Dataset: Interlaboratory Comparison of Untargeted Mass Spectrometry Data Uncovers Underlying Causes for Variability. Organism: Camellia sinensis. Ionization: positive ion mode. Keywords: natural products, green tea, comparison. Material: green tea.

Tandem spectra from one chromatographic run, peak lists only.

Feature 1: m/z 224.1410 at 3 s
(58.066 5.4),(60.080 4.9),(79.054 9.3),(93.070 35.2),(94.074 3.7),(97.970 8.1),(101.949 10.1),(119.052 3.9),(121.065 37.4),(122.070 3.4),(165.055 100.0),(165.914 3.0),(166.058 9.0),(167.913 5.7)

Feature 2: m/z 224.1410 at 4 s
(79.054 8.9),(91.053 3.9),(93.071 34.4),(94.075 4.1),(97.969 4.3),(101.949 6.0),(121.065 33.0),(137.965 3.6),(165.056 100.0),(165.913 3.8),(166.058 12.6),(167.916 6.8),(168.947 4.2),(185.902 4.0)

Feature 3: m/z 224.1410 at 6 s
(58.064 3.1),(79.054 6.5),(93.070 26.5),(97.967 5.0),(101.951 4.3),(119.050 2.7),(121.065 19.3),(122.067 2.4),(137.963 2.0),(149.906 3.1),(153.912 2.8),(165.055 100.0),(166.059 9.4),(167.913 6.4)

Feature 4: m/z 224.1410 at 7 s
(58.064 4.6),(77.038 3.1),(79.055 8.5),(93.070 33.5),(97.968 8.3),(101.949 5.2),(121.065 26.4),(138.972 3.2),(141.960 3.4),(165.055 100.0),(165.916 4.3),(166.058 11.2),(167.910 6.8),(190.933 3.8)

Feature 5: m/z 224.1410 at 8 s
(79.055 3.6),(91.056 3.2),(93.070 32.4),(97.970 5.8),(101.951 4.2),(119.052 3.5),(121.065 21.8),(122.068 5.1),(165.056 100.0),(166.058 14.0),(167.061 2.9),(167.913 8.2),(182.963 4.1),(190.934 3.9)

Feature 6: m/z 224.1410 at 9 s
(58.065 5.4),(79.054 6.2),(93.071 35.9),(97.968 7.5),(119.051 4.1),(121.065 31.0),(122.070 3.7),(153.912 3.2),(165.055 100.0),(165.911 3.7),(166.057 8.1),(166.068 3.2),(167.912 9.3),(182.959 3.2)

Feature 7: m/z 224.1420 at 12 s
(60.081 2.8),(79.056 6.6),(91.054 3.0),(93.071 28.1),(94.073 3.7),(97.969 8.9),(101.950 5.9),(121.065 28.4),(122.069 3.6),(141.932 3.9),(141.960 6.0),(165.056 100.0),(166.059 10.1),(167.913 5.4)

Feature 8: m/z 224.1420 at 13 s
(58.065 4.3),(79.055 11.9),(91.055 3.6),(93.071 28.6),(97.970 6.6),(101.950 6.1),(121.065 30.8),(122.070 3.4),(137.963 3.6),(141.960 4.7),(165.056 100.0),(166.058 8.9),(167.912 5.3),(182.961 2.7)

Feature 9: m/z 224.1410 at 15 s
(79.056 3.6),(91.054 2.8),(93.070 32.0),(97.968 6.0),(101.950 7.3),(121.066 33.3),(137.965 2.6),(141.931 2.9),(141.961 4.2),(165.056 100.0),(166.058 12.3),(167.912 7.2),(168.945 4.2),(182.963 3.8)

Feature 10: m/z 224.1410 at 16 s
(79.055 9.6),(93.071 33.7),(97.971 9.2),(101.952 9.0),(119.050 2.7),(121.065 33.6),(122.070 5.2),(137.963 6.4),(141.960 6.2),(165.056 100.0),(166.057 12.8),(167.908 6.6),(167.919 2.6),(190.935 3.0)

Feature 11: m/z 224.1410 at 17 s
(58.063 2.1),(79.054 9.3),(91.056 2.5),(93.071 30.3),(94.074 2.3),(97.969 5.4),(101.949 7.6),(119.052 3.6),(121.065 25.6),(141.961 3.7),(165.055 100.0),(165.912 2.8),(166.059 7.2),(182.961 2.1)

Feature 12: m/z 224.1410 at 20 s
(58.066 4.1),(60.082 4.6),(79.055 7.0),(91.055 4.1),(93.070 32.9),(97.969 10.2),(101.948 6.3),(119.048 4.5),(121.065 23.4),(141.961 6.1),(165.055 100.0),(166.059 11.2),(167.912 4.7),(182.963 4.4)

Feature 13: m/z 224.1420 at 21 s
(58.065 3.9),(60.081 3.5),(79.053 5.9),(93.071 27.3),(97.970 3.6),(101.950 4.0),(119.049 3.2),(121.065 31.4),(122.066 3.6),(137.965 2.5),(153.908 2.6),(165.056 100.0),(166.060 9.8),(167.913 6.1)

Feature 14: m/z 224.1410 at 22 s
(58.065 3.8),(79.054 7.8),(91.054 3.6),(93.070 39.2),(94.073 4.3),(97.972 4.5),(119.049 7.0),(120.954 8.3),(121.066 37.8),(138.966 5.6),(165.055 100.0),(166.058 8.2),(166.960 13.9),(167.910 4.3)

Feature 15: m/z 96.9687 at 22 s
(79.055 76.7),(80.977 100.0),(82.019 27.3)

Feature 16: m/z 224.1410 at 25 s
(58.064 2.9),(60.079 2.0),(79.055 4.7),(90.977 1.9),(91.056 2.0),(93.070 33.0),(94.073 1.8),(97.966 2.2),(119.051 3.9),(121.065 27.9),(141.959 1.7),(165.055 100.0),(166.058 12.2),(167.059 2.4)

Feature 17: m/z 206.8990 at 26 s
(58.065 4.4),(88.077 1.9),(100.076 2.7),(122.925 3.1),(124.075 1.8),(127.037 1.3),(128.073 1.1),(130.087 1.3),(172.097 14.5),(173.101 1.3),(190.108 100.0),(190.148 1.2),(191.111 10.6),(192.110 1.9)

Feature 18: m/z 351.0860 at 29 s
(128.072 13.3),(174.076 46.7),(191.101 10.2),(203.104 14.9),(208.061 50.6),(238.072 17.1),(256.080 16.6),(269.113 100.0),(270.115 19.9),(281.112 14.7),(299.122 17.9),(317.135 87.8),(318.133 17.0),(335.146 34.9)

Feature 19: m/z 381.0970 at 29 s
(147.067 16.5),(191.042 21.4),(193.073 29.4),(197.041 16.4),(201.018 91.1),(204.088 21.9),(219.027 100.0),(287.072 16.4),(321.998 35.0)

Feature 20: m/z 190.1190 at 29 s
(83.049 3.9),(84.081 13.8),(95.049 5.6),(102.056 100.0),(111.046 9.7),(128.071 9.9),(129.056 5.0),(130.053 5.6),(130.087 56.5),(146.082 4.1),(147.068 4.0),(149.027 18.5),(172.097 18.5),(174.076 6.6)

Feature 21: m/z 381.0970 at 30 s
(158.082 21.1),(175.107 14.3),(201.018 100.0),(201.957 17.1),(204.085 12.8),(210.055 21.3),(217.098 12.8),(219.023 72.8),(219.136 13.4),(221.093 16.6),(287.071 13.2),(297.106 24.0),(337.161 75.2),(345.122 16.5)

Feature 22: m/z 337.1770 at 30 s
(114.092 12.8),(158.082 69.6),(175.109 10.7),(187.108 12.0),(208.061 55.8),(238.071 25.7),(253.119 88.8),(254.122 13.6),(256.082 25.6),(265.118 9.2),(283.129 15.1),(301.140 100.0),(302.143 17.7),(319.151 18.9)

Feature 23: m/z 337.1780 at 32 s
(114.092 13.7),(158.082 68.5),(175.108 11.3),(187.108 11.8),(194.081 9.5),(208.061 54.2),(238.071 26.1),(253.119 87.5),(254.121 13.1),(256.082 24.5),(283.129 15.1),(301.140 100.0),(302.143 16.6),(319.150 20.7)

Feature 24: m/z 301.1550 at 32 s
(81.035 11.0),(97.030 13.3),(112.076 14.5),(114.092 27.2),(158.082 100.0),(176.071 14.7),(185.092 26.7),(194.081 22.9),(208.061 50.2),(212.092 12.1),(238.072 20.2),(253.121 17.1),(256.081 12.0),(286.141 15.5)

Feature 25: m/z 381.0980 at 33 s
(145.051 21.6),(153.018 29.4),(191.036 35.8),(197.043 34.4),(201.017 100.0),(201.957 32.1),(206.047 20.9),(219.019 76.1),(219.031 95.6),(226.982 19.7),(260.977 22.5),(278.063 27.9),(288.987 25.4),(306.997 24.0)

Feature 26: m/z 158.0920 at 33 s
(67.993 12.5),(76.999 11.1),(79.023 9.0),(84.045 9.5),(85.029 26.5),(86.004 21.8),(97.995 40.4),(107.001 100.0),(107.999 13.2),(111.092 21.7),(112.078 10.8),(116.006 87.7),(117.005 12.6),(130.087 39.0)

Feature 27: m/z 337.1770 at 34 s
(114.092 13.7),(158.081 76.5),(175.108 17.5),(187.108 14.0),(208.060 59.6),(238.072 22.2),(253.118 97.3),(254.122 18.5),(256.082 24.6),(265.120 10.1),(283.129 16.8),(301.139 100.0),(302.143 17.1),(319.149 20.5)

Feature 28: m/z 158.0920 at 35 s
(76.998 19.9),(79.022 13.6),(85.028 10.2),(86.004 21.9),(97.995 54.6),(107.001 100.0),(107.998 12.3),(108.996 10.8),(111.092 8.3),(114.986 8.4),(116.006 69.9),(117.004 8.5),(130.087 10.1),(144.990 8.2)

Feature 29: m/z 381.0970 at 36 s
(114.088 35.0),(150.954 58.7),(191.954 66.7),(197.044 40.7),(201.023 37.3),(201.954 34.1),(215.974 46.2),(218.966 100.0),(223.913 41.7),(226.983 43.1),(270.974 99.2),(288.980 74.8),(302.984 86.9),(306.993 71.6)

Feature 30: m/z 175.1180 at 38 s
(76.998 7.6),(79.021 7.8),(84.045 14.3),(86.003 6.5),(97.995 36.2),(98.992 5.2),(107.000 100.0),(107.998 9.1),(116.006 64.6),(129.102 11.4),(130.051 8.4),(134.956 9.9),(137.002 20.5),(158.082 57.1)

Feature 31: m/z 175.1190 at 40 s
(76.998 11.6),(84.045 19.5),(86.003 11.6),(97.995 43.2),(98.996 6.1),(107.001 98.5),(108.000 6.1),(116.006 100.0),(117.002 9.1),(129.102 12.5),(130.051 7.9),(134.958 17.4),(137.002 30.1),(158.082 50.4)

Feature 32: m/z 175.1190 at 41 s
(76.998 7.0),(79.021 6.0),(84.045 15.3),(86.003 12.2),(97.994 47.8),(107.000 100.0),(107.998 8.1),(116.006 66.6),(117.001 5.8),(129.103 7.1),(130.051 6.9),(134.956 19.9),(137.002 27.4),(158.082 36.3)

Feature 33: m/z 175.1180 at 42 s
(76.998 3.5),(84.045 33.5),(86.004 3.8),(97.995 12.5),(107.001 30.3),(108.000 3.8),(116.007 21.6),(129.102 23.8),(130.051 16.2),(130.087 3.5),(134.956 3.9),(137.002 7.8),(158.082 100.0),(159.084 9.3)

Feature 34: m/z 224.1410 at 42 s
(58.066 4.0),(79.054 8.7),(91.055 3.3),(93.070 33.9),(94.073 2.1),(97.029 2.6),(119.049 3.8),(121.065 34.1),(122.067 2.9),(146.996 2.1),(148.957 4.7),(150.953 3.1),(165.055 100.0),(166.058 8.6)

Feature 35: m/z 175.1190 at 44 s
(84.045 32.8),(85.028 1.4),(85.048 2.1),(102.056 1.5),(107.001 2.4),(116.007 2.0),(129.103 24.0),(130.050 16.9),(130.087 4.1),(130.106 2.1),(131.054 1.5),(158.082 100.0),(158.117 2.6),(159.085 9.0)

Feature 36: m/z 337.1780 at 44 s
(114.092 12.8),(158.082 65.9),(175.108 10.7),(187.108 9.6),(208.061 54.7),(238.071 26.7),(253.119 92.0),(254.122 14.0),(256.082 25.4),(265.119 9.6),(283.129 14.7),(301.140 100.0),(302.143 17.1),(319.150 19.3)

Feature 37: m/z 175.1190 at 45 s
(76.999 2.3),(84.045 29.4),(97.996 11.0),(102.055 2.5),(107.000 21.2),(116.006 18.3),(129.103 24.8),(130.051 15.8),(130.088 4.8),(130.106 2.4),(134.956 2.9),(137.001 6.8),(158.082 100.0),(159.085 8.9)

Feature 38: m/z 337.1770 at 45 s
(158.082 71.4),(175.108 9.8),(187.108 9.2),(194.082 9.9),(208.061 61.4),(238.071 24.2),(253.118 95.2),(254.122 13.7),(256.082 23.5),(265.118 11.2),(283.129 17.1),(301.140 100.0),(302.144 17.2),(319.151 21.1)

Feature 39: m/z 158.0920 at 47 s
(67.992 8.4),(76.998 15.5),(79.022 12.2),(85.028 8.4),(86.004 26.7),(97.969 6.2),(97.995 44.6),(98.995 5.6),(99.989 4.8),(107.000 100.0),(108.000 7.7),(116.007 68.4),(130.087 11.9),(144.988 5.0)

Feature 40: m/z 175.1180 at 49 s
(76.998 12.6),(79.021 10.4),(84.045 31.7),(86.004 14.5),(96.961 9.7),(97.994 24.4),(107.000 100.0),(107.999 7.0),(116.007 84.0),(129.101 32.7),(130.050 14.3),(134.955 31.0),(137.002 18.5),(158.082 87.2)

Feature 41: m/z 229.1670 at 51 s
(70.065 4.6),(114.058 5.0),(124.078 6.3),(132.942 9.3),(134.956 5.5),(136.930 6.6),(142.087 45.5),(150.952 100.0),(151.955 7.3),(152.949 15.3),(158.082 7.2),(169.907 4.3),(180.944 11.0),(210.953 5.3)

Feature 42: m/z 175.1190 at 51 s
(77.001 11.4),(84.044 21.8),(96.962 9.3),(97.995 42.8),(107.000 81.4),(107.995 8.6),(116.006 100.0),(117.936 9.0),(129.103 16.3),(130.050 9.3),(134.955 25.0),(137.003 32.9),(158.072 15.5),(158.082 55.9)

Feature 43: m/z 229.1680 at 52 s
(132.943 9.1),(134.940 3.4),(134.956 5.5),(135.927 3.6),(136.933 3.9),(142.087 13.3),(150.951 100.0),(151.953 4.3),(152.949 16.3),(158.083 5.3),(169.907 9.6),(170.078 4.1),(180.945 10.5),(210.954 11.4)

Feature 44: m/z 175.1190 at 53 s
(79.021 12.6),(84.045 30.5),(86.004 24.9),(96.961 18.1),(97.995 38.6),(107.000 100.0),(116.006 99.3),(129.103 12.4),(130.050 12.5),(134.957 34.1),(137.004 31.1),(158.082 70.4),(158.961 11.9),(159.088 10.9)

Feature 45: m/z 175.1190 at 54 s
(79.019 11.0),(84.044 14.3),(86.004 11.8),(96.965 11.6),(97.996 46.7),(98.995 8.7),(107.001 100.0),(107.999 15.1),(116.006 89.9),(130.053 17.6),(130.087 10.7),(134.958 24.3),(137.003 19.9),(158.081 61.2)

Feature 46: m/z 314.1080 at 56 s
(97.029 35.3),(98.033 2.2),(136.063 100.0),(137.065 7.9),(143.018 3.6),(161.027 2.8),(164.057 4.5),(178.072 3.5),(179.038 4.3),(248.079 2.5),(250.094 1.7),(278.072 2.4),(296.081 8.6)

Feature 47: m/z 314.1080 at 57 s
(97.029 39.4),(136.063 100.0),(137.064 7.0),(143.016 3.6),(153.017 1.5),(161.027 2.5),(164.057 4.0),(178.074 4.5),(179.039 4.1),(248.079 2.9),(250.095 2.6),(278.071 2.4),(296.082 8.4),(297.082 1.6)

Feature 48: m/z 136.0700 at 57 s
(58.987 22.6),(77.000 35.3),(79.021 13.9),(86.003 44.1),(95.007 10.3),(96.960 19.2),(97.994 33.8),(98.962 100.0),(98.986 33.8),(107.001 90.5),(108.000 20.4),(116.007 85.3),(119.039 15.8),(120.039 18.0)

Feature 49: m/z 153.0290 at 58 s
(70.943 3.8),(72.937 43.8),(79.020 9.9),(97.994 3.2),(107.000 6.1),(107.013 4.3),(111.968 6.0),(112.970 5.1),(113.964 100.0),(114.962 5.7),(116.004 4.6),(125.024 32.5),(126.025 3.1),(135.027 3.0)

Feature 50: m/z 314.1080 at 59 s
(97.028 40.2),(125.024 5.3),(136.062 100.0),(137.064 6.6),(143.016 3.7),(150.948 3.8),(153.018 8.9),(161.028 3.9),(164.058 5.5),(165.018 3.5),(179.037 6.4),(248.077 6.4),(278.072 3.0),(296.080 7.9)

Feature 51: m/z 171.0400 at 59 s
(81.034 12.8),(89.940 55.5),(96.961 41.1),(107.013 29.2),(109.028 63.8),(112.956 46.2),(125.024 36.4),(127.039 65.4),(128.950 30.1),(130.967 49.5),(135.007 9.1),(153.019 100.0),(154.023 10.8),(158.082 7.6)

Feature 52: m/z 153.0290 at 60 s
(70.959 3.4),(72.937 43.4),(79.019 17.8),(97.027 3.8),(97.993 3.2),(107.013 7.0),(111.968 3.8),(113.964 100.0),(114.966 4.1),(115.963 3.5),(116.007 6.8),(125.024 61.2),(126.028 3.5),(135.028 4.0)

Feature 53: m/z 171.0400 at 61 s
(81.034 16.3),(89.940 26.6),(96.962 30.9),(107.013 34.9),(109.029 70.0),(112.956 24.7),(125.024 33.3),(127.040 62.0),(128.951 19.5),(130.967 29.5),(135.007 12.0),(153.018 100.0),(154.022 10.2),(158.080 8.2)

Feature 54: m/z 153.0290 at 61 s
(69.032 3.4),(72.937 51.1),(79.018 31.0),(97.030 9.0),(97.995 4.8),(106.999 7.5),(107.013 17.1),(111.970 4.0),(113.964 100.0),(114.964 5.5),(116.004 6.6),(125.024 97.7),(126.024 9.9),(143.034 4.4)

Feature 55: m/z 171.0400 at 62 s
(81.033 13.3),(89.940 46.1),(96.961 48.2),(107.013 32.8),(109.029 61.1),(112.956 51.7),(125.025 36.9),(127.039 49.3),(128.951 27.4),(130.966 58.1),(135.008 9.8),(153.019 100.0),(154.021 10.2),(158.081 9.4)

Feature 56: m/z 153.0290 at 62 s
(70.958 2.7),(71.953 3.4),(72.937 46.8),(79.019 13.0),(97.028 2.8),(97.994 3.3),(107.000 5.0),(107.013 6.5),(111.987 5.3),(113.964 100.0),(114.965 3.5),(116.006 3.7),(125.024 50.0),(139.000 3.6)

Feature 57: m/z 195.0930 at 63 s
(72.937 8.6),(79.022 5.0),(105.919 3.5),(110.070 7.2),(113.965 13.6),(115.938 6.5),(118.924 27.9),(133.950 43.1),(134.957 25.5),(135.044 8.4),(136.932 7.6),(138.066 100.0),(139.063 5.0),(139.075 3.1)

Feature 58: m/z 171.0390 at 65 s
(81.034 15.6),(89.940 75.0),(96.961 80.5),(107.012 32.5),(109.028 74.4),(112.956 86.3),(113.961 15.8),(125.024 38.2),(127.040 46.4),(128.951 64.7),(129.955 12.2),(130.966 100.0),(153.019 94.8),(158.084 17.8)

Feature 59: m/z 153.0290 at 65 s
(70.960 3.8),(72.937 47.3),(73.938 3.5),(79.018 9.9),(107.001 5.8),(107.014 2.4),(110.034 2.8),(111.967 4.9),(113.964 100.0),(114.967 7.5),(116.007 5.2),(125.024 20.3),(143.033 2.5),(150.953 3.6)

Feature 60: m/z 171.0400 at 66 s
(72.937 13.7),(81.034 12.3),(89.940 100.0),(96.961 85.9),(107.012 22.6),(109.029 46.9),(112.956 91.8),(113.960 12.0),(125.023 28.7),(127.038 33.2),(128.952 56.9),(130.967 89.1),(153.019 62.7),(158.082 13.6)

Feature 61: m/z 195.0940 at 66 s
(72.938 4.1),(79.022 4.7),(84.047 4.6),(107.004 4.2),(113.964 12.6),(115.937 4.1),(118.926 32.3),(133.949 51.1),(134.956 22.5),(135.043 15.9),(136.046 3.9),(136.932 5.0),(138.067 100.0),(139.073 5.4)

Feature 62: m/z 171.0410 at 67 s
(89.940 96.0),(96.961 69.3),(97.962 11.2),(107.012 10.1),(109.029 14.0),(112.956 94.6),(113.962 10.5),(125.023 8.8),(127.040 12.7),(128.951 56.4),(129.953 12.0),(130.967 100.0),(153.018 40.4),(158.084 12.7)

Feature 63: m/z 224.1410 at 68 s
(79.055 5.2),(93.070 27.2),(97.969 6.8),(101.951 7.5),(119.047 6.5),(121.065 24.8),(133.948 4.0),(141.959 4.8),(148.956 10.4),(150.951 6.6),(165.055 100.0),(165.913 3.6),(166.061 7.9),(168.035 5.6)

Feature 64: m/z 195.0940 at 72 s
(71.951 3.5),(72.938 7.1),(79.022 3.1),(110.072 5.3),(113.963 13.9),(115.938 5.5),(118.926 32.5),(133.949 40.9),(134.957 22.8),(135.045 19.2),(136.932 7.7),(138.067 100.0),(139.070 5.4),(147.928 3.4)

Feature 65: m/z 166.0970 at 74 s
(84.960 2.0),(96.962 12.7),(103.055 7.7),(105.981 2.6),(107.051 3.1),(114.987 4.7),(120.081 100.0),(121.085 10.2),(124.957 2.9),(128.952 10.2),(131.049 3.9),(134.920 3.4),(149.944 2.9),(150.950 2.2)

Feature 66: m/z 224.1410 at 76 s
(79.054 4.9),(91.054 5.9),(93.070 32.7),(94.074 3.8),(97.972 6.1),(101.950 4.8),(113.967 3.2),(119.049 4.3),(121.065 29.3),(141.962 4.9),(165.055 100.0),(166.058 14.1),(178.946 3.4),(182.961 3.9)

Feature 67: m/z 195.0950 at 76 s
(72.937 6.1),(110.072 6.0),(113.964 13.6),(115.939 4.9),(118.925 30.2),(121.075 4.0),(133.949 57.8),(134.955 20.1),(135.045 14.9),(136.932 10.9),(138.066 100.0),(139.072 7.7),(163.085 8.4),(181.100 5.0)

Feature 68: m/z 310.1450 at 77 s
(120.081 36.8),(127.039 11.2),(132.081 19.7),(143.058 11.9),(161.068 8.0),(166.087 49.3),(167.089 6.8),(178.087 24.8),(230.917 10.9),(246.112 21.1),(264.124 78.9),(265.127 16.1),(292.117 100.0),(293.120 11.3)

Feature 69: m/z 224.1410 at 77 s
(79.056 5.2),(93.070 33.6),(97.969 11.6),(101.952 9.9),(119.049 5.6),(121.065 41.4),(138.973 3.1),(140.967 3.5),(141.957 3.4),(165.056 100.0),(165.918 3.5),(166.052 3.2),(166.062 4.9),(182.961 3.9)

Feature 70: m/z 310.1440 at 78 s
(97.029 8.2),(120.081 40.3),(127.039 7.0),(132.081 25.3),(143.059 6.6),(166.086 36.0),(178.088 19.3),(230.917 17.6),(244.095 11.6),(246.112 25.6),(264.123 66.4),(265.126 13.4),(292.118 100.0),(293.122 10.3)

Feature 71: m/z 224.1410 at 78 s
(79.054 7.6),(93.070 33.7),(97.969 10.7),(101.951 5.8),(116.073 5.7),(119.048 8.6),(121.065 37.0),(122.070 5.6),(141.960 4.7),(150.951 5.0),(165.055 100.0),(165.916 6.0),(166.059 16.4),(177.058 6.1)

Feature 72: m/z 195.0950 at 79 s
(71.952 5.1),(72.938 8.9),(110.072 6.5),(113.942 3.4),(113.964 27.1),(115.939 10.1),(118.925 37.2),(133.949 44.1),(134.957 23.2),(135.044 12.9),(135.946 3.0),(138.067 100.0),(139.063 4.7),(139.074 4.4)

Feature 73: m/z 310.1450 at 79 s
(97.030 11.2),(120.080 23.4),(127.042 10.8),(132.081 20.4),(166.087 37.3),(178.087 18.6),(230.922 15.5),(232.919 9.4),(244.097 16.7),(246.113 26.6),(264.122 69.0),(265.122 22.1),(292.119 100.0),(293.120 18.4)

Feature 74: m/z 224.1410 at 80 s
(58.066 4.3),(79.053 7.7),(93.071 30.0),(97.970 7.9),(101.950 7.0),(119.050 3.5),(121.066 27.0),(133.950 3.9),(138.970 2.8),(141.958 3.4),(165.056 100.0),(165.915 2.6),(166.059 9.6),(178.946 2.5)

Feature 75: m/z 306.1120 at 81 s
(120.082 9.3),(138.055 28.7),(139.040 100.0),(140.043 7.2),(151.040 6.3),(163.044 6.3),(168.066 24.9),(168.918 8.0),(181.053 8.7),(230.915 44.1),(246.115 7.3),(249.870 7.6),(264.122 28.0),(292.117 32.1)

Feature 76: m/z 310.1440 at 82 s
(120.081 32.7),(132.081 15.6),(156.882 9.4),(166.085 21.8),(170.915 9.9),(198.087 10.6),(214.946 13.9),(230.916 47.6),(244.098 11.7),(246.112 25.3),(249.020 12.1),(264.122 50.1),(292.119 100.0),(293.122 13.4)

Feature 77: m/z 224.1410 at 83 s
(58.065 3.4),(60.082 4.0),(79.054 8.0),(93.070 29.3),(97.969 6.3),(101.953 4.7),(121.065 29.6),(141.960 4.2),(150.952 4.4),(165.055 100.0),(166.057 9.3),(167.913 4.0),(177.056 11.2),(182.959 2.9)

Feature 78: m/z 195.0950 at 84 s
(72.937 9.3),(110.072 8.1),(113.941 4.7),(113.964 18.4),(114.946 4.4),(115.938 7.1),(118.925 32.7),(133.949 44.5),(134.957 15.2),(135.044 8.5),(136.932 6.6),(138.067 100.0),(139.069 9.4),(175.919 4.8)

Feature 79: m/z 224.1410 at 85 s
(72.044 4.3),(79.056 6.6),(91.055 3.8),(93.070 26.6),(94.072 3.5),(97.970 6.5),(101.923 4.3),(101.951 7.4),(121.065 22.1),(141.960 4.9),(165.055 100.0),(166.057 6.9),(167.908 3.6),(179.035 5.1)

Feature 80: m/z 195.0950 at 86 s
(72.938 5.3),(89.058 3.5),(110.072 8.4),(113.964 22.5),(114.947 5.0),(118.925 21.6),(133.949 37.2),(134.955 13.7),(135.044 8.6),(135.948 3.4),(136.932 4.5),(138.067 100.0),(139.067 7.1),(155.972 5.1)

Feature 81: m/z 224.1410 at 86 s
(60.082 3.2),(79.055 8.3),(93.070 35.0),(97.968 5.9),(101.952 10.5),(121.065 37.2),(122.070 2.9),(133.950 2.9),(138.978 3.0),(141.959 6.6),(148.959 3.2),(165.054 100.0),(166.058 15.6),(166.068 5.0)

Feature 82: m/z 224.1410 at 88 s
(60.081 6.8),(79.054 9.0),(93.070 39.7),(97.967 7.8),(101.950 12.1),(119.050 6.6),(121.066 26.3),(133.948 4.8),(141.958 4.0),(148.956 5.9),(165.055 100.0),(166.058 9.2),(178.947 3.7),(182.960 3.7)

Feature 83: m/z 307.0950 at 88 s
(139.039 100.0),(140.043 6.6),(151.041 6.0),(153.058 1.7),(163.041 11.0),(168.918 3.2),(169.049 4.3),(181.050 8.5),(195.066 3.3),(200.906 2.1),(223.061 3.5),(230.916 19.0),(251.994 6.3),(289.062 2.2)

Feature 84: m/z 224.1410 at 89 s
(79.055 12.3),(93.070 41.6),(97.968 7.2),(101.951 4.7),(119.049 6.0),(121.066 32.1),(137.001 5.6),(138.971 6.1),(141.935 4.3),(165.055 100.0),(165.912 4.0),(166.057 13.4),(208.031 4.3),(219.018 8.9)

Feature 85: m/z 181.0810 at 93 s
(95.974 6.6),(97.969 100.0),(100.933 7.4),(113.963 8.1),(135.044 16.7),(135.067 7.7),(137.082 19.6),(138.066 25.0),(139.002 11.0),(141.959 46.2),(153.047 9.0),(163.039 49.8),(163.062 40.7),(164.043 8.9)

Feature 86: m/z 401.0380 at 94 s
(79.019 7.4),(139.037 10.4),(139.047 6.1),(204.961 8.1),(221.961 25.5),(250.109 21.7),(298.137 10.0),(330.991 19.9),(331.995 6.1),(335.004 9.3),(341.980 6.4),(359.993 100.0),(361.001 36.9),(385.101 10.4)

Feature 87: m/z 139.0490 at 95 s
(60.987 16.1),(76.998 10.0),(80.976 10.4),(86.005 14.1),(94.036 9.7),(96.961 12.5),(97.968 13.5),(98.962 94.7),(98.986 34.1),(100.957 25.7),(102.012 100.0),(107.003 16.6),(111.044 16.8),(121.030 25.6)

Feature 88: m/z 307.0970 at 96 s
(139.040 100.0),(140.043 8.8),(151.038 6.0),(163.040 11.1),(164.038 2.2),(168.915 2.1),(169.049 4.2),(181.051 9.7),(195.064 3.3),(215.140 3.0),(223.060 2.9),(230.918 11.1),(243.170 2.5),(289.070 2.7)

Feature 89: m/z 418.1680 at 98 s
(139.040 8.0),(177.057 7.5),(205.050 16.2),(206.053 4.9),(217.046 5.2),(229.049 4.0),(250.107 100.0),(251.110 15.2),(262.105 15.6),(289.039 6.4),(327.086 9.4),(333.063 4.0),(400.139 13.5),(401.142 5.9)

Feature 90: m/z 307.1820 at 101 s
(84.082 19.2),(136.076 6.4),(139.039 100.0),(140.042 9.8),(151.038 11.2),(163.043 8.2),(169.049 6.4),(182.080 5.3),(215.140 45.0),(230.914 30.4),(243.169 40.6),(244.171 6.4),(249.040 14.8),(249.874 6.4)

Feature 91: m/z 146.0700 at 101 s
(62.018 14.8),(71.927 15.1),(89.940 42.4),(91.055 35.3),(96.960 42.1),(105.979 40.9),(112.956 38.4),(114.987 68.4),(115.984 17.2),(118.064 100.0),(119.051 37.9),(123.990 27.6),(134.921 45.2),(146.068 22.5)
